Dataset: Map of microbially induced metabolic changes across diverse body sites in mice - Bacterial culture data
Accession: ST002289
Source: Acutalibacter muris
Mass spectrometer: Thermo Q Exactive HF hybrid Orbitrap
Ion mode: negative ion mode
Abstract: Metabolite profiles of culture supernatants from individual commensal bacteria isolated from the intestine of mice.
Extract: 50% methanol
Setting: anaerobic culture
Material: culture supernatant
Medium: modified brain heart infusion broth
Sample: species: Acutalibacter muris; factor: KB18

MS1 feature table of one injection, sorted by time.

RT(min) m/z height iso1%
4.54 220.813 7.4e4 -
4.54 339.198 2.9e4 -
4.54 246.846 2.4e4 -
4.54 222.810 1.9e4 -
4.54 180.899 1.9e4 -
4.54 115.020 1.8e4 -
4.54 124.001 1.7e4 -
4.54 136.909 1.3e4 -
4.55 241.082 1.2e5 10
4.55 157.036 3.5e4 -
4.55 162.838 1.8e4 -
4.55 167.836 1.6e4 -
4.55 258.915 1.3e4 -
4.55 169.833 1.2e4 -
4.58 143.046 2.0e4 -
4.59 173.056 9.0e4 7
4.59 202.035 7.3e4 -
4.59 325.183 5.8e4 19
4.59 113.035 5.3e4 -
4.60 197.129 3.6e4 -
4.60 151.060 3.3e4 -
4.60 242.115 3.2e4 -
4.60 505.226 2.4e4 24
4.60 261.087 2.3e4 -
4.60 325.079 2.1e4 -
4.60 369.030 2.0e4 -
4.60 263.100 1.9e4 -
4.61 328.186 9.6e4 15
4.61 341.043 6.2e4 11
4.61 348.116 5.7e4 -
4.61 326.095 5.6e4 12
4.61 401.959 5.0e4 -
4.61 403.956 4.4e4 -
4.61 387.048 4.1e4 -
4.61 257.818 3.1e4 -
4.61 299.077 3.1e4 -
4.61 526.224 2.8e4 -
4.61 353.131 1.6e4 -
4.61 405.953 1.5e4 -
4.61 331.150 1.4e4 -
4.61 396.061 1.3e4 -
4.61 353.083 1.2e4 -
4.61 377.092 1.1e4 -
4.62 134.864 7.6e4 -
4.62 311.167 4.7e4 -
4.62 255.821 3.1e4 -
4.62 136.862 3.0e4 -
4.62 146.923 2.8e4 -
4.62 129.975 2.4e4 -
4.62 207.918 2.1e4 -
4.62 398.090 1.3e4 -
4.62 189.931 1.2e4 -
4.62 148.918 1.2e4 -
4.62 187.860 1.2e4 -
4.62 210.853 1.1e4 -
4.63 146.965 3.4e4 -
4.63 208.855 2.8e4 -
4.63 101.980 2.1e4 -
4.63 160.841 2.1e4 -
4.63 153.868 1.4e4 -
4.64 213.123 9.4e4 12
4.64 128.061 6.8e4 -
4.64 201.801 5.5e4 -
4.64 193.815 2.6e4 -
4.64 387.139 2.2e4 -
4.66 392.142 3.8e4 -
4.66 240.048 3.4e4 -
4.66 285.144 2.6e4 -
4.66 252.086 2.4e4 -
4.66 311.882 2.2e4 -
4.66 224.826 2.0e4 -
4.66 414.140 1.6e4 -
4.66 196.810 1.1e4 -
4.67 128.062 1.1e5 -
4.67 388.186 3.7e4 -
4.67 128.024 3.1e4 -
4.67 175.024 2.1e4 -
4.67 297.151 1.5e4 -
4.68 242.012 6.1e4 -
4.68 245.059 5.5e4 -
4.68 235.032 5.2e4 -
4.68 121.029 4.3e4 -
4.68 373.991 3.8e4 -
4.68 187.041 3.8e4 -
4.68 300.791 3.5e4 -
4.68 85.999 3.4e4 -
4.68 233.929 2.9e4 -
4.68 302.789 2.6e4 -
4.68 374.101 1.8e4 -
4.68 517.228 1.8e4 -
4.68 343.124 1.8e4 -
4.68 128.386 1.7e4 -
4.68 382.046 1.6e4 -
4.68 166.008 1.5e4 -
4.68 232.042 1.2e4 -
4.68 290.113 1.1e4 -
4.69 360.176 8.2e4 -
4.69 699.375 6.4e4 38
4.69 600.307 5.8e4 38
4.69 128.025 5.3e4 -
4.69 191.030 5.1e4 -
4.69 282.977 5.1e4 -
4.69 164.011 4.6e4 -
4.69 128.043 4.3e4 -
4.69 600.268 4.0e4 -
4.69 321.173 4.0e4 -
4.69 128.027 3.7e4 -
4.69 501.200 3.7e4 -
4.69 188.941 3.4e4 -
4.69 228.959 3.4e4 -
4.69 174.040 2.2e4 -
4.69 294.129 2.2e4 -
4.69 216.050 2.1e4 -
4.69 364.036 2.0e4 -
4.69 139.006 2.0e4 -
4.69 182.093 2.0e4 -
4.69 473.169 1.9e4 -
4.69 336.949 1.6e4 -
4.69 185.092 1.5e4 -
4.69 128.617 1.5e4 -
4.69 249.084 1.4e4 -
4.69 265.146 1.4e4 -
4.69 232.081 1.4e4 -
4.69 215.103 1.4e4 -
4.69 316.150 1.4e4 -
4.69 554.129 1.1e4 -
4.69 338.171 1.1e4 -
4.70 355.014 6.8e4 -
4.70 61.979 3.6e4 -
4.70 127.648 2.7e4 -
4.70 269.939 2.5e4 -
4.70 128.423 2.4e4 -
4.70 334.100 2.4e4 -
4.70 358.004 2.1e4 -
4.70 328.054 1.8e4 -
4.70 401.166 1.6e4 -
4.70 414.035 1.3e4 -
4.70 186.933 1.1e4 -
4.71 327.027 1.2e5 9
4.71 477.194 8.4e4 25
4.71 228.100 6.6e4 -
4.71 246.058 6.0e4 -
4.71 512.208 5.9e4 -
4.71 539.106 5.3e4 35
4.71 189.040 4.4e4 -
4.71 287.123 4.2e4 -
4.71 456.210 3.5e4 -
4.71 362.874 2.6e4 -
4.71 419.155 2.1e4 -
4.71 185.946 1.7e4 -
4.71 285.061 1.6e4 -
4.71 320.996 1.5e4 -
4.71 169.958 1.4e4 -
4.71 100.040 1.4e4 -
4.71 322.025 1.4e4 -
4.71 289.879 1.3e4 -
4.71 462.020 1.1e4 -
4.71 358.124 1.1e4 -
4.72 263.079 1.1e5 9
4.72 295.090 4.9e4 -
4.72 394.100 4.8e4 -
4.72 201.039 3.8e4 -
4.72 456.069 3.6e4 -
4.72 318.998 2.7e4 -
4.72 246.933 2.5e4 -
4.72 357.142 2.5e4 -
4.72 459.244 2.3e4 -
4.72 368.030 2.1e4 -
4.72 277.139 2.0e4 -
4.72 63.992 2.0e4 -
4.72 127.684 1.7e4 -
4.72 214.071 1.4e4 -
4.72 59.996 1.4e4 -
4.72 373.032 1.1e4 -
4.72 444.033 1.1e4 -
4.73 293.141 7.9e4 -
4.73 317.116 6.5e4 -
4.73 229.936 5.6e4 -
4.73 430.082 4.7e4 20
4.73 61.997 3.3e4 -
4.73 375.129 3.0e4 -
4.73 301.139 2.9e4 -
4.73 529.150 2.8e4 -
4.73 96.960 2.8e4 -
4.73 290.954 2.3e4 -
4.73 269.962 2.0e4 -
4.73 210.957 1.7e4 -
4.73 245.061 1.6e4 -
4.73 340.077 1.6e4 -
4.73 156.030 1.5e4 -
4.73 258.074 1.3e4 -
4.73 199.108 1.3e4 -
4.73 280.055 1.2e4 -
4.74 232.931 1.1e5 17
4.74 406.124 7.2e4 -
4.74 312.996 5.2e4 -
4.74 260.113 5.1e4 -
4.74 228.986 3.5e4 -
4.74 246.087 3.4e4 -
4.74 505.192 2.4e4 -
4.74 443.176 2.3e4 -
4.74 396.011 2.3e4 -
4.74 227.066 2.1e4 -
4.74 355.994 1.9e4 -
4.74 124.954 1.8e4 -
4.74 351.999 1.7e4 -
4.74 564.164 1.7e4 -
4.74 151.947 1.6e4 -
4.74 591.062 1.6e4 -
4.74 278.076 1.5e4 -
4.74 127.654 1.5e4 -
4.74 128.417 1.5e4 -
4.74 201.967 1.4e4 -
4.74 272.957 1.2e4 -
4.74 428.105 1.2e4 -
4.75 346.972 3.0e4 -
4.75 124.987 2.0e4 -
4.75 182.009 1.4e4 -
4.75 191.972 1.2e4 -
4.75 266.967 1.1e4 -
4.76 128.044 4.7e4 -
4.76 310.996 4.5e4 -
4.76 128.023 4.5e4 -
4.76 651.328 4.4e4 35
4.76 165.990 2.6e4 -
4.76 297.078 2.4e4 -
4.76 314.992 2.1e4 -
4.76 503.212 2.0e4 -
4.76 107.036 2.0e4 -
4.76 469.264 1.3e4 -
4.76 362.157 1.3e4 -
4.77 135.044 1.1e5 -
4.77 197.042 1.0e5 -
4.77 374.170 7.4e4 -
4.77 422.170 5.4e4 25
4.77 216.035 4.7e4 -
4.77 423.223 4.3e4 -
4.77 276.076 3.6e4 -
4.77 305.113 3.5e4 -
4.77 261.958 3.2e4 -
4.77 411.223 2.9e4 -
4.77 170.023 2.9e4 -
4.77 180.052 2.5e4 -
4.77 219.062 2.5e4 -
4.77 455.249 2.4e4 -
4.77 98.949 2.2e4 -
4.77 307.998 1.8e4 -
4.77 551.212 1.6e4 -
4.77 130.050 1.5e4 -
4.77 359.001 1.5e4 -
4.77 154.998 1.3e4 -
4.77 233.971 1.2e4 -
4.77 137.966 1.1e4 -
4.77 409.170 1.1e4 -
4.78 231.097 1.3e4 -
4.78 361.008 1.2e4 -
4.78 446.056 1.2e4 -
4.79 359.144 2.7e4 -
4.79 312.975 2.5e4 -
4.79 124.991 1.8e4 -
4.80 265.110 5.8e4 -
4.80 190.071 5.5e4 -
4.80 229.959 5.1e4 -
4.80 245.113 3.2e4 -
4.80 309.094 2.9e4 -
4.80 393.186 2.9e4 -
4.80 169.025 2.2e4 -
4.80 197.056 1.3e4 -
4.81 185.993 1.1e5 -
4.81 256.118 7.2e4 -
4.81 421.181 4.1e4 -
4.81 231.944 3.4e4 -
4.81 347.046 2.9e4 -
4.81 227.053 2.8e4 -
4.81 120.038 2.7e4 -
4.81 85.012 2.6e4 -
4.81 212.001 2.4e4 -
4.81 373.123 1.9e4 -
4.81 267.952 1.7e4 -
4.81 378.983 1.5e4 -
4.81 365.118 1.5e4 -
4.81 423.197 1.5e4 -
4.81 248.039 1.4e4 -
4.81 271.985 1.4e4 -
4.82 273.964 1.0e5 9
4.82 338.171 6.6e4 -
4.82 185.056 6.5e4 -
4.82 358.143 5.9e4 -
4.82 424.029 3.6e4 -
4.82 218.032 3.4e4 25
4.82 243.134 3.0e4 -
4.82 397.207 1.9e4 -
4.82 381.084 1.7e4 -
4.82 436.180 1.7e4 -
4.82 269.113 1.4e4 -
4.82 72.017 1.1e4 -
4.83 388.186 8.6e4 22
4.83 85.029 8.5e4 -
4.83 211.996 6.0e4 -
4.83 162.048 5.8e4 -
4.83 187.990 3.8e4 -
4.83 144.038 3.2e4 -
4.83 547.166 2.3e4 -
4.83 165.040 2.1e4 -
4.83 231.955 1.9e4 -
4.83 273.977 1.8e4 -
4.83 517.228 1.5e4 -
4.83 334.998 1.3e4 -
4.83 183.969 1.2e4 -
4.83 301.085 1.1e4 -
4.83 83.014 1.1e4 -
4.83 518.233 1.1e4 -
4.84 270.090 3.6e4 -
4.84 114.027 3.4e4 -
4.84 218.959 3.2e4 -
4.84 293.048 3.2e4 -
4.84 101.980 2.1e4 -
4.84 144.991 2.1e4 -
4.84 237.079 1.7e4 -
4.84 112.971 1.5e4 -
4.84 286.880 1.4e4 -
4.84 82.954 1.3e4 -
4.84 376.084 1.2e4 -
4.84 100.925 1.2e4 -
4.85 130.014 1.1e5 -
4.85 347.093 7.7e4 -
4.85 146.923 6.1e4 -
4.85 306.967 6.0e4 -
4.85 292.869 5.3e4 -
4.85 310.076 4.0e4 -
4.85 441.197 4.0e4 -
4.85 207.918 3.0e4 -
4.85 255.071 3.0e4 -
4.85 95.013 2.9e4 -
4.85 285.144 2.9e4 -
4.85 224.826 2.5e4 -
4.85 328.150 2.0e4 -
4.85 492.218 1.9e4 -
4.85 308.076 1.6e4 -
4.85 293.113 1.4e4 -
4.86 128.062 9.8e4 -
4.86 295.946 3.1e4 -
4.86 309.042 2.7e4 -
4.86 248.921 2.1e4 -
4.86 89.009 1.8e4 -
4.86 317.134 1.7e4 -
4.86 180.061 1.3e4 -
4.86 163.928 1.2e4 -
4.86 275.964 1.2e4 -
4.86 463.179 1.1e4 -
4.86 244.949 1.1e4 -
4.87 146.965 6.3e4 -
4.87 207.050 3.1e4 -
4.87 278.069 2.7e4 -
4.87 184.072 2.4e4 -
4.87 387.139 2.0e4 -
4.87 427.197 1.4e4 -
4.87 291.876 1.1e4 -
4.88 129.975 3.7e4 -
4.88 179.100 3.0e4 -
4.88 118.924 2.3e4 -
4.88 89.040 1.9e4 -
4.88 225.123 1.5e4 -
4.88 607.343 1.2e4 -
4.88 273.108 1.1e4 -
4.88 122.975 1.1e4 -
4.89 375.150 8.3e4 16
4.89 128.008 5.9e4 -
4.89 185.949 4.0e4 -
4.89 222.829 2.2e4 -
4.89 311.882 2.1e4 -
4.89 289.879 1.2e4 -
4.89 119.946 1.1e4 -
4.90 146.923 8.3e4 -
4.90 344.108 3.7e4 17
4.90 369.114 3.5e4 -
4.90 366.090 2.4e4 -
4.90 332.112 1.9e4 -
4.90 218.816 1.6e4 -
4.90 259.129 1.3e4 -
4.90 246.846 1.3e4 -
4.90 340.069 1.2e4 -
4.91 395.129 1.0e5 14
4.91 160.007 4.3e4 -
4.91 283.053 4.1e4 -
4.91 313.879 1.1e4 -
4.91 223.045 1.1e4 -
4.92 199.804 9.9e4 -
4.92 187.072 3.3e4 -
4.92 197.056 2.5e4 -
4.92 220.813 1.4e4 -
4.93 249.807 4.5e4 -
4.93 351.103 4.3e4 -
4.93 151.996 1.7e4 -
4.93 127.051 1.7e4 -
4.93 300.082 1.5e4 -
4.93 322.064 1.3e4 -
4.94 600.247 3.8e4 35
4.94 115.040 3.3e4 -
4.94 207.050 2.7e4 -
